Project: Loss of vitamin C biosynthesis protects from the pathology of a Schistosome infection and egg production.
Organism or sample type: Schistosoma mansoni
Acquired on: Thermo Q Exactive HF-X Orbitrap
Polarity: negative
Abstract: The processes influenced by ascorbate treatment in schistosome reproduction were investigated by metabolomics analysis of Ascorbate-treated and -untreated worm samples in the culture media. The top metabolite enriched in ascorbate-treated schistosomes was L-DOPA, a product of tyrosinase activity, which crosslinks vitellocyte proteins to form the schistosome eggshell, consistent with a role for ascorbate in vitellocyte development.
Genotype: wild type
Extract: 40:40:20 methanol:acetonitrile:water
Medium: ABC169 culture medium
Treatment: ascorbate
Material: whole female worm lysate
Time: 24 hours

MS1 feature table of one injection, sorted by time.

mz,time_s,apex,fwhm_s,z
112.986,161,7.8e5,15,-
105.955,161,7.5e5,17,-
79.957,161,4.6e5,6,-
117.931,161,4.3e5,5,-
259.109,161,4.2e5,15,-
140.939,161,4.1e5,9,-
218.828,161,2.2e5,11,-
358.297,161,1.8e5,7,-
204.866,161,1.8e5,6,-
243.124,161,1.6e5,10,-
205.812,161,1.4e5,6,-
94.995,161,1.1e5,7,-
109.942,161,9.6e4,7,-
114.934,162,1.5e6,11,-
114.934,162,1.1e6,13,-
238.877,162,1.1e6,8,-
114.939,162,8.8e5,8,-
188.986,162,7.4e5,8,-
215.165,162,5.3e5,7,-
166.023,162,4.8e5,44,-
114.940,162,4.8e5,10,-
722.514,162,3.7e5,42,-
196.025,162,3.7e5,7,-
759.566,162,3.6e5,12,-
179.071,162,3.5e5,11,-
332.676,162,2.8e5,11,-
255.309,162,1.9e5,19,-
205.922,162,1.7e5,7,-
203.923,162,1.6e5,7,-
144.992,162,1.5e5,16,-
206.864,162,1.5e5,8,-
185.118,163,1.1e6,10,-
238.109,163,8.6e5,8,-
151.040,163,8.5e5,8,-
213.964,163,6.2e5,7,-
325.166,163,6.2e5,5,-
196.011,163,6.0e5,7,-
227.129,163,5.9e5,8,-
221.082,163,5.3e5,7,-
177.092,163,5.0e5,6,-
766.540,163,4.7e5,24,-
277.123,163,3.6e5,7,-
225.428,163,3.4e5,31,-
278.115,163,3.3e5,7,-
217.014,163,3.2e5,8,-
229.145,163,3.2e5,6,-
792.555,163,3.1e5,43,-
209.095,163,2.8e5,6,-
344.166,163,2.5e5,6,-
241.108,163,2.4e5,9,-
308.187,163,2.3e5,8,-
215.129,163,1.9e5,10,-
211.097,163,1.9e5,9,-
165.022,163,1.1e5,10,-
761.581,163,1.0e5,8,-
283.119,164,2.1e6,6,1
141.092,164,9.9e5,7,-
215.093,164,9.7e5,6,-
282.208,164,8.0e5,6,-
327.181,164,7.4e5,7,-
608.394,164,6.1e5,6,-
343.140,164,5.9e5,6,-
201.113,164,5.7e5,7,-
153.092,164,4.2e5,6,-
213.113,164,4.2e5,7,-
183.103,164,3.1e5,8,-
199.134,164,3.1e5,44,-
247.109,164,2.9e5,8,-
209.082,164,2.7e5,5,-
318.158,164,1.5e5,9,-
199.098,165,2.2e6,5,-
277.156,165,2.1e6,6,-
187.098,165,2.1e6,7,-
163.076,165,2.0e6,5,-
243.172,165,2.0e6,6,-
153.056,165,1.9e6,5,-
307.112,165,1.8e6,6,1
508.341,165,1.8e6,6,1
242.176,165,1.8e6,5,-
121.041,165,1.6e6,5,-
151.076,165,1.4e6,7,-
580.362,165,1.1e6,5,1
233.030,165,1.1e6,3,-
199.007,165,1.0e6,5,-
140.952,165,1.0e6,3,-
159.066,165,1.0e6,7,-
861.551,165,9.7e5,5,-
142.949,165,9.5e5,3,-
159.103,165,9.5e5,6,-
281.060,165,9.3e5,6,-
179.035,165,8.6e5,5,-
173.082,165,8.0e5,7,-
187.134,165,7.7e5,8,-
181.992,165,7.6e5,5,-
172.062,165,7.5e5,3,-
79.957,165,7.1e5,5,-
213.054,165,7.1e5,5,-
169.087,165,6.4e5,8,-
332.174,165,6.4e5,9,-
133.992,165,6.2e5,5,-
